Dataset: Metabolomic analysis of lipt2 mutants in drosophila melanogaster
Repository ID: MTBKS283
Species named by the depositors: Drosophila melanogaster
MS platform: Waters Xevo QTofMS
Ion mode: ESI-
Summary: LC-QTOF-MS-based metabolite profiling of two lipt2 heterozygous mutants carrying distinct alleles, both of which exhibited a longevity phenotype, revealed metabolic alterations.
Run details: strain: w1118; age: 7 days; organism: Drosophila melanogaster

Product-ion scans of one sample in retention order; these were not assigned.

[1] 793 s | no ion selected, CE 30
Main peaks [>15%]: [59.0138, 102.9639, 104.9527, 112.9894, 119.0397, 126.9994, 141.0143, 249.0798]
Other peaks [<15%]: [59.3901, 59.8824, 78.9573, 99.0846, 109.0680, 295.1048]

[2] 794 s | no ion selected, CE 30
Main peaks [>15%]: [59.0136, 94.9220, 102.9536, 104.9445, 112.9854, 141.0152, 377.1879]
Other peaks [<15%]: [89.0230, 99.0762, 110.8975, 129.9748, 170.9369, 207.1013, 249.0540]

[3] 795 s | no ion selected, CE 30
Main peaks [>15%]: [59.0145, 102.9596, 112.9817, 126.9974, 141.0159, 154.0903]
Other peaks [<15%]: [59.7109, 99.0779, 104.9608, 115.4054, 129.9778, 144.0719, 182.1653, 249.0667]

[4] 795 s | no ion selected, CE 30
Main peaks [>15%]: [59.0142, 102.9667, 112.9892, 141.0190, 248.9675]
Other peaks [<15%]: [61.9807, 68.9965, 78.3932, 85.0282, 88.7210, 89.0290, 94.9385, 210.0640, 238.9067]

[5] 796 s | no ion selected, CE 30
Main peaks [>15%]: [59.0143, 102.9576, 112.9878]
Other peaks [<15%]: [68.9940, 73.0241, 78.9625, 96.9631, 104.9535, 180.1363, 180.9672, 249.0642, 304.9798, 369.1148, 882.8081]

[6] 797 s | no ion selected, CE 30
Main peaks [>15%]: [59.0160, 112.9863, 127.0059, 141.0107]
Other peaks [<15%]: [59.8726, 63.8665, 70.5346, 92.9365, 102.9549, 119.0368, 126.0922, 129.9749, 153.0853, 257.0287]

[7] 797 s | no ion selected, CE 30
Main peaks [>15%]: [59.0150, 102.9556, 112.9863, 126.9928, 141.0215]
Other peaks [<15%]: [73.0367, 92.9306, 104.9559, 119.0444, 128.9687, 142.9919, 156.1089, 170.9432, 290.9810]

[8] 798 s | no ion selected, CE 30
Main peaks [>15%]: [59.0146, 102.9607, 104.9538, 112.9850, 125.0620, 127.0034, 141.0167, 152.0637, 238.9310, 244.0918, 321.1460, 341.1431, 956.2334]
Other peaks [<15%]: [63.6486]

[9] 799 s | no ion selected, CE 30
Main peaks [>15%]: [59.0140, 78.9557, 102.9562, 112.9859, 127.0048, 129.9748, 141.0190, 180.9871]
Other peaks [<15%]: [60.8328, 68.9976, 81.6712, 238.9505, 756.1304, 764.7563]

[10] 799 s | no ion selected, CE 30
Main peaks [>15%]: [59.0137, 71.0473, 102.9543, 112.9848, 127.0043, 141.0182, 156.1048, 372.8106]
Other peaks [<15%]: [104.9706, 129.9748, 133.0915, 143.1057, 156.9909, 180.9690]

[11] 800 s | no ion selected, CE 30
Main peaks [>15%]: [59.0090, 73.0313, 78.9586, 79.9552, 89.0260, 92.9322, 102.9591, 109.9548, 112.9883, 141.0159, 156.0945, 179.0474, 208.1040, 242.1722]

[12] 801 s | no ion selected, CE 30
Main peaks [>15%]: [59.0153, 79.9564, 92.9242, 102.9592, 112.9856, 127.0077, 129.9739, 141.0156, 143.1110, 156.1009, 208.1030, 242.1791, 272.8705, 291.0726]

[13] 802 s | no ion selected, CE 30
Main peaks [>15%]: [59.0153, 68.9897, 79.9590, 96.9634, 102.9553, 112.9857, 129.9773, 141.0197, 143.1187, 156.0974, 181.1505, 208.1071, 225.1574, 238.9226]

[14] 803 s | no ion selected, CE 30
Main peaks [>15%]: [59.0129, 68.9999, 79.9588, 96.9690, 100.9355, 101.0229, 102.9553, 104.9492, 112.9880, 126.9945, 141.0177, 156.1028, 208.0996, 225.1547]

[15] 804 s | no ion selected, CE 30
Main peaks [>15%]: [59.0168, 79.9557, 102.9545, 112.9859, 141.0121, 208.1040, 211.1276]
Other peaks [<15%]: [69.0000, 92.9311, 104.9676, 126.9996, 180.9797, 209.1526, 359.1178]

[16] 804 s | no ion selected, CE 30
Main peaks [>15%]: [59.0162, 73.0353, 102.9594, 112.9820, 141.0179, 209.1600, 380.8893]
Other peaks [<15%]: [119.0299, 127.0077, 143.1114, 156.1106, 262.9741, 321.1192, 593.0915]

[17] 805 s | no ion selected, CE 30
Main peaks [>15%]: [59.0145, 68.9928, 92.9288, 99.0100, 100.9324, 102.9526, 104.9552, 112.9879, 116.9668, 119.0433, 127.0075, 141.0196, 180.9733, 209.1616]

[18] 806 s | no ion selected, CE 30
Main peaks [>15%]: [59.0137, 99.0145, 102.9563, 112.9841, 127.0058, 141.0109, 209.1575]
Other peaks [<15%]: [52.1552, 76.3054, 125.2299, 210.1651, 252.9588, 254.1802, 341.1303]

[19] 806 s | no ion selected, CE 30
Main peaks [>15%]: [59.0142, 69.0007, 102.9499, 112.9867, 119.0336, 127.0025, 141.0180, 209.1559]
Other peaks [<15%]: [60.0154, 86.0730, 92.9330, 94.9327, 119.9536, 674.7801]

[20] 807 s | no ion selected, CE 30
Main peaks [>15%]: [59.0114, 68.9921, 96.9667, 102.9593, 112.9850, 119.0351, 127.0051, 141.0202, 180.9853, 204.9864, 209.1604, 288.1152]
Other peaks [<15%]: [190.0573, 226.1325]

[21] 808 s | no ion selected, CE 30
Main peaks [>15%]: [59.0158, 102.9587, 112.9874, 126.9967, 179.0438, 209.1546]
Other peaks [<15%]: [59.7743, 89.0317, 95.6749, 99.0027, 141.0196, 218.8743, 224.8045, 255.1745]

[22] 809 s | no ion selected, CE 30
Main peaks [>15%]: [59.0130, 102.9566, 104.9581, 112.9839, 119.0353, 126.9952, 128.9626, 129.9727, 141.0244, 143.0052, 157.0068, 193.1195, 209.1616, 288.1143]

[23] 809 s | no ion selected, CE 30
Main peaks [>15%]: [59.0133, 102.9586, 112.9864, 127.0014, 128.0304, 179.0551]
Other peaks [<15%]: [71.0534, 92.9293, 119.0404, 125.0708, 178.1100, 223.0942, 226.1276, 238.9185]

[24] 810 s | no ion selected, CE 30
Main peaks [>15%]: [59.0138, 102.9524, 112.9858, 141.0093, 180.9736]
Other peaks [<15%]: [68.9912, 96.9723, 100.0376, 119.0368, 121.0477, 127.0073, 154.9821, 177.0900, 238.9404]

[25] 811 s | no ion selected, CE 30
Main peaks [>15%]: [59.0129, 78.9598, 102.9585, 112.9844, 127.0034, 141.0132, 180.9772, 193.0802, 248.9605, 341.1094]
Other peaks [<15%]: [68.9976, 146.9765, 354.8634, 366.8206]

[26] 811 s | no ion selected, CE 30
Main peaks [>15%]: [59.0131, 91.0048, 102.9508, 112.9848, 127.0007, 141.0104, 238.9307, 341.1252]
Other peaks [<15%]: [60.0151, 89.0230, 97.0659, 129.9748, 169.0914, 177.0924]

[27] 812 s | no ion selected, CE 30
Main peaks [>15%]: [59.0143, 102.9558, 112.9850, 119.0349, 127.0035, 129.9691, 209.1570, 248.9543, 341.1110]
Other peaks [<15%]: [78.7280, 87.0068, 107.0445, 118.9800, 122.2979]

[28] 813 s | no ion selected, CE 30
Main peaks [>15%]: [59.0139, 102.9572, 112.9856, 127.0003, 141.0107, 341.1308]
Other peaks [<15%]: [63.3806, 68.9922, 69.4556, 71.3735, 118.6549, 119.0353, 209.1685, 329.1022]

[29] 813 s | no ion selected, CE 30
Main peaks [>15%]: [59.0125, 68.9894, 102.9526, 112.9824, 126.9975, 129.9763, 141.0153, 223.0912, 341.1180, 474.1976]
Other peaks [<15%]: [104.9476, 179.0435, 188.9329, 300.8645]

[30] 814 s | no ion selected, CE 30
Main peaks [>15%]: [59.0134, 102.9582, 112.9836, 127.0039, 141.0149, 142.9942, 341.1128, 473.1756]
Other peaks [<15%]: [92.9277, 156.1070, 223.0824, 248.9644, 249.0673, 320.9764]
